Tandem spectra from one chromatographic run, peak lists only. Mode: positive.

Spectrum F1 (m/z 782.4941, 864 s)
mass_to_charge = [163.0046, 231.2106, 251.2549, 269.1593, 454.9725, 522.2658, 542.2650, 611.4915, 612.4872, 638.5328, 711.5681, 734.0210, 765.7592, 779.5028, 779.5574, 780.4775, 780.5802, 782.4963];
ab = [2, 2, 2, 3, 2, 2, 2, 5, 3, 2, 2, 2, 2, 3, 12, 3, 4, 100];

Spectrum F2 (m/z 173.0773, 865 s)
mass_to_charge = [87.0428, 88.0503, 103.0574, 173.0771];
ab = [6, 8, 6, 100];

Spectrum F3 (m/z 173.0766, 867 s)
mass_to_charge = [130.0595, 160.0967, 173.0766];
ab = [8, 9, 100];

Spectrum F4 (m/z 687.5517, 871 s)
mass_to_charge = [150.1037, 215.1725, 216.9198, 223.1259, 263.1631, 353.2546, 399.4040, 448.3841, 471.8540, 545.5211, 573.3129, 613.5107, 648.3997, 683.5483, 684.5551, 685.4371, 685.5346, 687.5535];
ab = [2, 2, 2, 2, 3, 2, 2, 3, 2, 2, 2, 2, 2, 2, 4, 50, 9, 100];

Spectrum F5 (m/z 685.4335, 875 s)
mass_to_charge = [90.9762, 101.0701, 158.9665, 223.1229, 226.9504, 339.2893, 352.8961, 353.8900, 447.2883, 619.5424, 620.6409, 658.1659, 681.5518, 682.4176, 682.5491, 683.3062, 683.5670, 685.4359];
ab = [1, 1, 1, 1, 1, 1, 1, 1, 1, 1, 1, 1, 1, 1, 1, 2, 4, 100];

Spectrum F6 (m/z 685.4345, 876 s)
mass_to_charge = [101.0705, 162.0498, 207.1280, 227.9506, 263.1616, 313.2646, 331.2209, 379.2511, 410.9614, 417.3016, 466.9750, 604.3976, 617.4460, 666.5437, 669.7451, 682.5741, 683.5551, 685.4346];
ab = [2, 1, 1, 1, 4, 1, 1, 1, 1, 1, 2, 1, 1, 2, 1, 2, 3, 100];

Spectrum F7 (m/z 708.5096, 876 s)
mass_to_charge = [200.9531, 251.0497, 327.0796, 383.1373, 439.2004, 440.2043, 495.2669, 496.2649, 551.3292, 552.3373, 607.3939, 608.3911, 609.3878, 663.4514, 664.4576, 665.4571, 686.4707, 708.5075];
ab = [9, 6, 8, 8, 21, 19, 45, 11, 38, 12, 38, 22, 6, 42, 24, 9, 9, 100];

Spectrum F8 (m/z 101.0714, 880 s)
mass_to_charge = [78.9295, 79.9969, 80.9978, 88.0079, 89.0015, 90.0018, 98.0079, 99.0097, 101.0710];
ab = [3, 7, 5, 6, 34, 5, 86, 5, 100];

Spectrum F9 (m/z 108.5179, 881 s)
mass_to_charge = [78.0140, 83.0633, 87.0056, 88.0057, 93.9962, 96.0097, 97.0095, 98.0127, 98.9492, 106.0146];
ab = [10, 13, 16, 49, 18, 15, 48, 100, 11, 30];

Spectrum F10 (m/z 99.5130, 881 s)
mass_to_charge = [79.0014, 79.9996, 84.0016, 88.0061, 89.0030, 92.9486, 95.9555, 97.0103, 98.0073];
ab = [9, 2, 2, 37, 7, 3, 2, 100, 8];

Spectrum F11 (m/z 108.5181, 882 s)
mass_to_charge = [78.0012, 79.0002, 86.0041, 86.0243, 87.0047, 88.0062, 95.0068, 96.0102, 97.0112, 98.0160, 99.9544, 100.0119, 101.1015, 102.9569, 105.0136, 106.0168];
ab = [16, 24, 9, 21, 100, 48, 17, 72, 69, 94, 16, 25, 8, 10, 35, 31];

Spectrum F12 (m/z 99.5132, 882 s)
mass_to_charge = [74.9389, 88.0055, 89.0023, 90.9450, 92.9485, 93.0018, 96.0106, 97.0109, 98.0096];
ab = [5, 42, 6, 4, 5, 3, 6, 100, 16];

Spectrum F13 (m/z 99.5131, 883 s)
mass_to_charge = [74.9409, 83.9991, 87.0053, 88.0058, 89.0038, 90.9496, 95.0000, 96.0103, 97.0101, 98.0066];
ab = [3, 5, 66, 59, 6, 11, 3, 58, 100, 30];

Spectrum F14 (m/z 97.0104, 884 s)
mass_to_charge = [77.9992, 86.0079, 86.8639, 87.0061, 90.9481, 95.0278, 95.0844, 97.0095];
ab = [16, 9, 10, 100, 10, 6, 5, 8];

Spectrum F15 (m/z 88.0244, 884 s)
mass_to_charge = [74.9395, 76.0018, 78.0005, 79.0017, 82.9960, 86.0083];
ab = [11, 8, 53, 9, 9, 100];

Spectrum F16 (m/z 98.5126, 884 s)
mass_to_charge = [74.9369, 78.0006, 86.0085, 87.0051, 88.0056, 90.0088, 90.9487, 95.0125, 96.0098, 97.0091];
ab = [2, 11, 8, 100, 4, 4, 9, 13, 76, 8];

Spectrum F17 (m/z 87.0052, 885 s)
mass_to_charge = [77.9966, 84.0163, 84.9995, 87.0063];
ab = [46, 39, 24, 100];

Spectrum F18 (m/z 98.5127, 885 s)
mass_to_charge = [78.0004, 86.0076, 87.0055, 88.0034, 90.0100, 90.9500, 92.9465, 95.0122, 96.0103, 97.0102];
ab = [12, 3, 100, 5, 3, 3, 2, 8, 85, 13];

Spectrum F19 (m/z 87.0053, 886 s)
mass_to_charge = [76.9997, 87.0067];
ab = [64, 100];

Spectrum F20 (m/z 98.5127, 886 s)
mass_to_charge = [78.0004, 86.0075, 87.0053, 87.0271, 90.0107, 90.9501, 95.0118, 96.0103, 97.0078];
ab = [9, 7, 100, 3, 4, 6, 7, 100, 5];

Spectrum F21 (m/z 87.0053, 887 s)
mass_to_charge = [76.9982, 87.0036];
ab = [33, 100];

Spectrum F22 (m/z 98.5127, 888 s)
mass_to_charge = [77.9994, 86.0076, 87.0050, 90.9483, 95.0120, 96.0099, 97.0111];
ab = [8, 9, 96, 6, 4, 100, 7];

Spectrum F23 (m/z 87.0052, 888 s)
mass_to_charge = [75.0129, 77.0008, 77.9994, 84.0148, 87.0060];
ab = [77, 65, 56, 95, 100];

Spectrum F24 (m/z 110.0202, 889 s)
mass_to_charge = [78.0006, 86.0077, 87.0052, 88.0064, 95.0133, 96.0101, 97.0103, 98.0148, 99.0138, 99.9487, 105.0153, 108.0183, 110.0196];
ab = [10, 7, 100, 3, 4, 62, 2, 7, 30, 4, 6, 3, 2];

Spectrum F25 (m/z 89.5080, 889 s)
mass_to_charge = [78.0002, 86.0078, 87.0051];
ab = [9, 11, 100];

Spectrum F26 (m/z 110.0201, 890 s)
mass_to_charge = [78.0007, 86.0081, 87.0053, 88.0058, 95.0128, 96.0103, 97.0102, 98.0148, 99.0140, 99.9487, 105.0149, 108.0191, 110.0210];
ab = [10, 9, 100, 3, 7, 64, 7, 12, 37, 4, 8, 3, 3];

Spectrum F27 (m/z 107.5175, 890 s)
mass_to_charge = [77.0013, 84.0155, 86.0088, 87.0049, 88.9524, 92.9645, 93.0226, 95.0127, 96.0109, 97.9524, 99.0125, 102.0258, 104.0377, 105.0284, 105.9959];
ab = [9, 28, 82, 18, 8, 9, 46, 100, 43, 9, 7, 8, 11, 7, 11];

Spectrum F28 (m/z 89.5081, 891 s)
mass_to_charge = [77.0027, 78.0000, 86.0069, 87.0053];
ab = [2, 8, 10, 100];

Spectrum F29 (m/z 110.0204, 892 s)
mass_to_charge = [78.0005, 86.0077, 87.0053, 88.0062, 90.9473, 95.0134, 96.0103, 97.0107, 98.0145, 99.0132, 99.9484, 105.0146, 106.0153, 108.0185, 110.0203];
ab = [13, 9, 100, 3, 3, 6, 71, 4, 10, 45, 4, 9, 3, 4, 3];

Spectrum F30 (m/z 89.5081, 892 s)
mass_to_charge = [78.0002, 86.0077, 87.0052];
ab = [9, 9, 100];

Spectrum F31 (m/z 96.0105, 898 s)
mass_to_charge = [78.0014, 85.0082, 86.0084, 87.0051, 90.9493, 96.0099];
ab = [6, 2, 13, 100, 12, 46];

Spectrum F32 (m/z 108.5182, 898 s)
mass_to_charge = [77.0029, 78.0009, 84.0179, 86.0080, 87.0055, 88.0053, 90.9485, 93.0224, 95.0123, 96.0104, 97.0109, 99.0144, 99.9489, 106.0162];
ab = [3, 12, 3, 12, 100, 6, 8, 5, 5, 52, 6, 3, 18, 3];

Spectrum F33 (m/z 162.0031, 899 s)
mass_to_charge = [85.0156, 88.9508, 97.9680, 113.9643, 114.9674, 116.9740, 118.9375, 123.0646, 131.9758, 132.9894, 134.9800, 136.9498, 140.0612, 141.9591, 144.0455, 150.9748, 154.9713, 159.9679];
ab = [13, 16, 100, 98, 39, 18, 20, 13, 34, 13, 21, 24, 16, 32, 15, 16, 13, 29];

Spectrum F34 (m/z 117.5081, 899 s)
mass_to_charge = [74.9393, 80.9465, 85.9476, 90.9426, 92.9496, 94.9437, 95.0056, 97.9689, 99.9535, 101.0608, 102.0157, 103.0175, 105.0123, 106.0237, 107.0214, 113.0168, 115.9418, 115.9641];
ab = [52, 18, 17, 18, 52, 21, 19, 32, 18, 23, 21, 36, 24, 23, 20, 33, 24, 100];

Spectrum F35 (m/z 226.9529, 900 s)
mass_to_charge = [97.9938, 118.9419, 128.9502, 131.9738, 143.9572, 145.9310, 145.9588, 156.9742, 161.9674, 163.9407, 164.9848, 179.9833, 181.9425, 181.9796, 184.9849, 186.9551, 188.9534, 204.9651];
ab = [9, 15, 22, 22, 29, 34, 9, 9, 24, 100, 8, 14, 28, 18, 20, 40, 10, 43];

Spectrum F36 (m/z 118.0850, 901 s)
mass_to_charge = [74.9398, 87.0037, 89.0135, 89.9635, 90.9439, 92.9473, 94.9484, 98.0172, 102.9245, 102.9439, 108.0247, 108.9559, 112.0497, 112.9782, 113.9540, 114.9736, 116.0686, 118.0843];
ab = [27, 14, 14, 11, 13, 21, 14, 19, 11, 25, 13, 20, 12, 12, 19, 31, 12, 100];

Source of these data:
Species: Mus musculus
Instrument: maXis
Run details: antibiotics: none; extract: ethanol-water (9:1); genotype: Iga knockout; method: reverse phase C18, ESI positive, maXis Impact HD; health: FVB, NASH driven HCC, no IgA; material: feces; strain: FVB; treatment: high-fat diet; time: 5 months
Dataset: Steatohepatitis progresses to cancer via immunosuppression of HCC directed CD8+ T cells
